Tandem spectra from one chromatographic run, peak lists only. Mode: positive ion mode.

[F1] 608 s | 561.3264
561.3234 | 100
559.5195 | 32
559.3802 | 96
559.3007 | 4
559.1158 | 3
558.4622 | 7
479.3282 | 4
457.2710 | 7
310.3046 | 5
299.3165 | 4
282.2763 | 8
236.1465 | 5
183.0578 | 5
124.0848 | 3

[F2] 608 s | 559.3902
557.5768 | 57
557.3880 | 65
516.3182 | 49
515.3151 | 100
503.2814 | 36
470.2081 | 29
428.3040 | 51
395.0838 | 40
292.1560 | 29
252.0569 | 31
226.1196 | 32
177.1035 | 39
124.0413 | 29
101.0967 | 32

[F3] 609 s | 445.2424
445.2381 | 100
443.3405 | 20
443.2936 | 17
443.1789 | 5
417.2476 | 3
401.2524 | 3
400.2433 | 7
399.2386 | 10
399.1949 | 4
354.2201 | 3
341.1841 | 4
185.1500 | 3
149.0939 | 3
107.9700 | 5

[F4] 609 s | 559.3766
559.3815 | 100
556.4221 | 6
556.3657 | 6
517.3052 | 6
515.3438 | 5
490.9487 | 5
458.2750 | 9
367.1864 | 5
272.1839 | 5
224.0896 | 9
200.9707 | 5
173.1555 | 7
172.9705 | 6
131.0668 | 6

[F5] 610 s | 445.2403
445.2387 | 100
443.3351 | 20
443.2968 | 21
442.4448 | 5
401.3352 | 5
399.2485 | 10
308.2328 | 6
300.3547 | 5
253.1423 | 6
219.1010 | 8
140.0747 | 5
107.9658 | 10
87.0414 | 6
80.9470 | 8

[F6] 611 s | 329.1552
329.1551 | 100
327.3799 | 5
283.1497 | 9
192.8984 | 5
186.9750 | 12
178.0805 | 9
158.9615 | 7
124.0865 | 6
87.0446 | 12

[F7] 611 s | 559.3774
559.3845 | 100
557.3561 | 5
556.8937 | 9
556.3627 | 6
544.9978 | 9
530.8230 | 6
515.3184 | 20
430.2369 | 5
291.2117 | 6
231.2108 | 5
203.1270 | 5
113.0611 | 8
97.9876 | 5
87.0418 | 11

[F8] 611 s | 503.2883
503.2817 | 100
501.3507 | 10
501.2963 | 3
488.3951 | 3
458.2782 | 3
457.0913 | 5
437.1973 | 4
418.9424 | 2
399.2320 | 6
369.2234 | 3
333.2068 | 3
309.2544 | 3
198.0164 | 2
107.0731 | 3

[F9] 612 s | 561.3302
561.3260 | 84
559.5099 | 15
559.3852 | 100
559.2725 | 5
558.7065 | 5
545.5986 | 4
519.9858 | 4
515.3219 | 11
400.2355 | 5
374.9220 | 5
310.3147 | 5
309.2752 | 5
292.1580 | 5
106.9658 | 5

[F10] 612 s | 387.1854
385.2545 | 100
341.1927 | 63
341.1157 | 10
327.1970 | 11
283.1339 | 9
263.9265 | 15
251.1619 | 13
204.0996 | 15
180.8839 | 9
136.8415 | 16
82.9438 | 10

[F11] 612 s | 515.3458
513.3364 | 46
513.2941 | 51
512.5018 | 71
512.3796 | 46
423.2117 | 54
402.2004 | 85
327.2175 | 100
304.9868 | 78
284.2673 | 71
271.1432 | 51
240.9699 | 61
133.0838 | 49
118.9934 | 73
103.0513 | 49

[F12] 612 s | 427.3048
427.3038 | 100
425.3996 | 5
425.2962 | 7
425.1952 | 7
386.9839 | 4
385.2101 | 6
325.1086 | 5
305.2120 | 6
271.1742 | 6
253.1631 | 4
239.9883 | 4
191.9061 | 4
177.0964 | 7
90.9772 | 9

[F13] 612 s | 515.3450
515.3527 | 100
513.3996 | 3
513.2496 | 3
512.4933 | 5
511.1375 | 4
469.3148 | 8
453.2296 | 3
387.7784 | 3
369.2331 | 3
353.1733 | 3
287.0043 | 4
251.1267 | 5
117.0899 | 5
80.9476 | 3

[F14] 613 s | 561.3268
561.3223 | 100
559.5103 | 12
559.4598 | 6
559.3851 | 89
559.2825 | 7
558.3893 | 6
515.3047 | 7
502.1102 | 5
493.0260 | 6
469.3146 | 5
467.4126 | 7
459.1313 | 6
310.3049 | 9
256.1146 | 5

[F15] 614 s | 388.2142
371.2203 | 57
359.2162 | 37
347.6918 | 43
341.2038 | 67
283.1517 | 100
227.0936 | 41
225.0372 | 47
168.0698 | 76
132.0703 | 41

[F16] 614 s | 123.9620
123.9615 | 100
83.0615 | 23

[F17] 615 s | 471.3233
471.3292 | 100
469.2730 | 4
468.5106 | 4
468.4693 | 3
468.4156 | 4
406.9229 | 4
336.9951 | 6
318.7910 | 6
303.1937 | 4
302.9368 | 6
158.9639 | 6
140.0683 | 9
118.9706 | 6

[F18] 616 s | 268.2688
226.2557 | 100
97.0988 | 27
83.0881 | 35

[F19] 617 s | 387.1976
387.1978 | 100
385.2580 | 38
385.2121 | 7
385.1646 | 6
368.2358 | 6
341.1947 | 18
321.2311 | 9
284.9678 | 6
247.2428 | 7
149.1292 | 4
90.9739 | 7
80.9509 | 5

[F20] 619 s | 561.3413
559.5103 | 37
559.3831 | 100
558.5258 | 6
558.4208 | 7
515.3097 | 8
480.3138 | 6
312.1802 | 7
310.3096 | 10
263.2372 | 13
197.1581 | 8
187.1491 | 9
177.1166 | 6
151.1054 | 7
124.0836 | 10

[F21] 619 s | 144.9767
131.9611 | 24
131.0966 | 3
122.9683 | 8
121.9653 | 100
117.9788 | 4

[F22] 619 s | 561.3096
559.5204 | 23
559.4863 | 5
559.3802 | 100
559.3231 | 6
538.3632 | 4
515.3184 | 11
495.0042 | 4
457.2632 | 4
415.2180 | 4
401.1545 | 4
393.2066 | 4
310.3050 | 5
205.1395 | 5
137.1338 | 5

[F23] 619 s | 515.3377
513.4396 | 47
513.3312 | 51
513.0156 | 41
512.3942 | 69
469.3225 | 100
409.0994 | 43
391.2023 | 41
344.9878 | 45
256.2649 | 76
246.9968 | 73
198.1167 | 43
180.0858 | 49
177.0670 | 43
157.1230 | 43

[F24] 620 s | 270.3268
139.1067 | 92
85.1007 | 100

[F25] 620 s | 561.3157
559.5267 | 41
559.3817 | 100
559.2952 | 5
533.3453 | 6
516.3711 | 7
515.3120 | 15
502.4682 | 6
490.3029 | 5
482.8778 | 5
457.2829 | 7
443.3065 | 5
399.2390 | 7
282.2796 | 10
227.9564 | 4

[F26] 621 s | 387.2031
387.1995 | 100
385.2567 | 40
382.7791 | 4
372.2255 | 3
351.2969 | 4
341.1895 | 4
339.3445 | 4
318.9911 | 3
283.1576 | 3
254.9816 | 4
226.9492 | 4
80.9449 | 3

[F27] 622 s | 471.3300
471.3287 | 100
469.3863 | 7
469.3511 | 5
469.2527 | 9
468.5523 | 4
468.4468 | 4
466.1072 | 5
409.1796 | 5
386.9939 | 6
309.0533 | 8
158.9612 | 5
157.1004 | 5

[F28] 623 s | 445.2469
443.3309 | 100
443.2943 | 50
443.2060 | 21
430.0956 | 25
404.9762 | 18
400.2328 | 19
399.2334 | 42
380.9756 | 18
349.1861 | 26
341.1877 | 18
339.0906 | 17
300.3495 | 21
255.1571 | 17
149.0208 | 16

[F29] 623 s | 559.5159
559.5208 | 100
557.8676 | 7
556.3886 | 5
530.0138 | 5
515.3156 | 21
280.1057 | 5
225.1465 | 5
167.0642 | 5
142.0562 | 8
133.0857 | 6
124.0918 | 5
117.0886 | 5
87.0416 | 8
86.0947 | 5

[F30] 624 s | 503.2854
503.2841 | 100
501.3664 | 15
501.2027 | 6
500.9743 | 7
475.2963 | 5
458.3082 | 8
457.2705 | 17
455.0154 | 5
400.2433 | 10
399.2337 | 6
237.1148 | 5
154.1639 | 7
135.1158 | 5
80.9473 | 5

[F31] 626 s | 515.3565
513.7827 | 55
513.5071 | 66
513.3395 | 89
509.1103 | 49
469.3064 | 66
469.2257 | 51
465.4918 | 62
393.1620 | 49
353.0998 | 49
274.2137 | 49
253.1430 | 72
212.9912 | 100
123.0173 | 51
89.0571 | 60

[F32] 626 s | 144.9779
131.9617 | 23
121.9648 | 100
118.9424 | 3
98.0613 | 2

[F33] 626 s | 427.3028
427.3035 | 100
425.3485 | 4
425.3091 | 5
409.1395 | 9
409.1086 | 4
395.2416 | 5
235.0251 | 5
195.0034 | 8
90.9744 | 7

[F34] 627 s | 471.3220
471.3277 | 100
469.4301 | 5
468.5399 | 3
468.4231 | 7
467.5339 | 3
452.3375 | 4
425.2820 | 6
397.7016 | 3
387.2236 | 6
349.2335 | 7
343.2273 | 9
137.1289 | 10

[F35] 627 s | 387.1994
387.1974 | 100
385.2553 | 45
341.1903 | 10
318.9979 | 4
283.1576 | 5
277.1847 | 6
218.9187 | 5
168.0744 | 5
137.1337 | 7

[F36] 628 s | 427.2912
424.4288 | 88
389.2965 | 53
386.9869 | 50
359.0758 | 100
357.1400 | 68
258.9265 | 62
218.9188 | 56
157.0817 | 82
90.9770 | 65
82.9455 | 56

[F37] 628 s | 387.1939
387.1947 | 100
385.2839 | 26
385.2546 | 36
369.2451 | 12
367.2480 | 9
345.1310 | 5
343.1583 | 7
342.1983 | 13
341.1907 | 19
301.0523 | 6
284.0857 | 10
226.0742 | 12
173.0011 | 7
148.9601 | 6

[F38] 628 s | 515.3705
513.3729 | 46
494.9926 | 40
479.3318 | 40
474.9346 | 48
472.9801 | 40
471.3434 | 42
469.3124 | 82
465.1248 | 56
444.1087 | 46
439.8378 | 50
258.1023 | 58
208.2281 | 88
201.0762 | 64
90.9767 | 100

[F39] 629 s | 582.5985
580.4040 | 12
562.5532 | 10
539.5447 | 8
538.5436 | 29
537.5441 | 66
300.3084 | 15
299.3020 | 36
283.2784 | 48
282.2763 | 100
281.2963 | 23
257.1388 | 8
254.2488 | 8
140.0395 | 8
87.0407 | 19

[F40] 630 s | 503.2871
503.2853 | 100
501.3723 | 5
501.3424 | 7
477.8313 | 5
459.2853 | 6
458.3040 | 3
457.2792 | 17
399.2383 | 3
339.1959 | 3
287.1140 | 4
227.0720 | 3
162.9946 | 4
140.0825 | 4
135.0834 | 5

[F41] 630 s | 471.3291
471.3287 | 100
469.4253 | 7
469.3214 | 8
468.4218 | 8
468.3130 | 3
468.2625 | 4
467.3618 | 4
464.2336 | 5
427.2704 | 3
425.3282 | 3
423.3496 | 5
254.1183 | 5
177.1097 | 3
101.0588 | 3

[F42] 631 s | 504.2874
504.2866 | 100
502.5111 | 12
502.3634 | 17
502.3149 | 11
501.8399 | 11
458.2841 | 12
457.2823 | 43
445.2444 | 12
438.1857 | 10
437.2347 | 10
437.1910 | 10
399.2440 | 12
334.2043 | 11
89.0590 | 11

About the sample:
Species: Homo sapiens
Acquired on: maXis
Study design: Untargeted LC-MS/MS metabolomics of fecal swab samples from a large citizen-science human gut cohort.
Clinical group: unhealthy (not otherwise specified)
Material: feces
Extract: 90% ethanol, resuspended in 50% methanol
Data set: AmericanGut3K dataset
